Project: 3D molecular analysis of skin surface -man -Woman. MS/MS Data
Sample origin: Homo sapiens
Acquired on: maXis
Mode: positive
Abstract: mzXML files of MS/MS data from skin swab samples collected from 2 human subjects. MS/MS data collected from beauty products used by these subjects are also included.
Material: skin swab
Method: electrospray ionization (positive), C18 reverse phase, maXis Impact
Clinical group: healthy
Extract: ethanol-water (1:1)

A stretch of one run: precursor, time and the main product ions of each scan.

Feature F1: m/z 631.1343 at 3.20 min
207.0650|796
227.0785|944
259.0859|832
270.0777|537
280.9976|944
294.9569|685
297.1105|999
303.0880|555
323.1641|610
330.0799|925
367.1287|555
402.1191|610
413.1759|537
415.1725|685
424.9978|796
431.1614|777
443.0936|925
478.9003|629
521.1874|685
533.1608|888
537.1033|648
541.9659|648
569.2495|610
576.2885|555
586.1136|870
617.3723|832
620.7986|888
629.2412|610

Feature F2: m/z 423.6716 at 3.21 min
107.0543|284
172.9831|231
176.0298|252
181.0551|247
198.0817|231
220.1513|258
230.1053|221
239.0902|247
244.0885|252
261.1303|321
262.1346|310
267.0872|352
267.1541|252
267.2661|237
286.1920|263
290.0968|326
296.1476|237
321.1177|237
338.1367|252
345.1510|242
358.2043|268
363.1855|231
364.1190|273
405.2059|263
412.7391|258
415.2213|999
415.7343|589
421.2450|379

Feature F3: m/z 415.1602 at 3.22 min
95.0903|827
173.0773|515
197.0412|843
199.1221|781
209.1377|531
220.0421|765
225.9405|765
247.1104|500
252.1282|640
263.1247|640
269.0846|609
274.1416|500
296.1539|890
297.0763|531
332.0316|952
342.2108|609
349.1962|999
353.0444|702
372.1714|952
381.7065|859
382.0876|687
384.2339|609
387.1180|640
391.2085|687
396.2034|500
404.7213|734
411.0794|734
413.2684|718

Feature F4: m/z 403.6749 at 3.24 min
167.0751|326
177.0081|340
181.0231|280
195.0769|226
224.0870|293
229.0351|306
233.0732|220
244.9942|226
254.1483|273
275.0849|233
291.0706|300
301.1410|380
313.3136|326
319.0885|446
341.2434|253
345.1881|306
349.1741|293
351.6924|333
370.0058|233
378.2543|213
383.0803|233
385.1747|326
392.2052|266
392.7492|306
393.2463|300
395.2247|999
395.7166|353
402.1195|226

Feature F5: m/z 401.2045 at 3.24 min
77.0320|394
120.8489|317
133.0490|310
210.9750|324
221.1357|281
227.2137|331
245.0876|267
247.0636|352
257.9087|345
261.1337|317
265.1461|295
276.1553|324
299.1002|380
311.0879|246
335.1758|260
340.1012|274
343.1356|310
354.1260|295
354.9953|352
364.2597|267
381.2208|331
384.2346|422
384.2731|373
386.2299|338
390.7326|352
392.7527|295
395.2296|999
399.3072|450

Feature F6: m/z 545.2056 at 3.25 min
133.0559|424
195.1270|343
255.0977|394
265.0911|363
267.1492|444
284.1590|474
321.1321|363
335.0956|394
343.1062|444
353.1455|464
361.1369|353
383.1699|373
384.9599|343
391.2048|353
415.1121|484
454.0436|363
469.2818|373
480.4785|414
494.2905|394
501.2878|575
514.2693|373
518.8192|444
534.2838|999
535.2975|535
535.7949|515
542.2814|525
542.8057|898
543.3009|444

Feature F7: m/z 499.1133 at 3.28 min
96.9896|273
150.0665|285
151.0407|266
185.0856|350
197.0774|247
245.1154|253
247.1040|240
269.1758|266
271.1055|273
283.1600|273
293.1245|285
303.0707|337
315.1652|350
326.9312|292
346.0164|292
361.0571|260
378.0759|324
383.1189|260
383.3448|260
391.9999|247
408.1151|318
426.0487|305
427.2078|260
442.3022|292
479.2226|305
497.1732|999
497.3075|305
499.1176|260

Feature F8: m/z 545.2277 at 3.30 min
109.1438|366
139.0414|397
162.0690|320
165.0874|359
181.0477|999
182.0524|313
185.0804|984
260.1407|404
283.0763|320
283.1868|473
287.1419|343
298.0786|320
306.8307|442
319.1201|343
342.2069|305
343.1002|343
353.0180|343
355.1224|389
359.1161|351
414.1675|397
416.4548|359
418.2069|320
439.1273|313
466.4533|458
489.4749|389
527.1724|541
528.1677|435
542.8094|359

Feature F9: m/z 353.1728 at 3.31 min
103.1417|73
105.0725|390
117.0703|475
137.0937|500
144.0627|475
160.1368|341
173.0354|317
192.9425|573
203.0896|792
205.1195|597
205.1680|511
210.0364|170
217.1234|511
219.1420|524
228.1142|390
250.9666|475
258.9609|633
261.9798|378
280.9742|475
308.8278|73
318.0510|706
334.1234|329
335.2191|585
350.7894|426
351.1758|414
351.2050|999

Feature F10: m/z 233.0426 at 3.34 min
98.9019|638
100.9387|893
129.0534|999
144.9626|723
151.9445|935
154.9915|808
196.0341|723
210.7841|659
211.1396|978
215.0204|956
231.0904|786

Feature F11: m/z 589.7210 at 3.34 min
133.0857|331
205.0854|279
265.0844|415
311.0982|325
343.1079|318
351.1699|260
367.0754|279
379.1602|240
397.0237|221
400.2101|240
427.1833|312
431.9801|234
433.2011|214
442.1602|214
444.0997|221
503.2542|234
513.0738|273
514.3187|266
529.4247|338
559.1581|221
566.1583|273
578.3082|526
578.8283|682
579.3136|480
586.8310|999
587.1405|234
587.3256|396
587.8157|260

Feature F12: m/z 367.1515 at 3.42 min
181.0712|540
182.0580|287
191.2024|425
221.1149|345
244.9848|505
251.1215|999
252.0714|471
252.1314|253
265.1493|218
291.1553|459
293.1349|517
309.1663|632
310.1652|448
321.1071|574
349.1963|413
359.1239|459
365.1406|792
365.1870|551
365.2196|413
365.3010|494
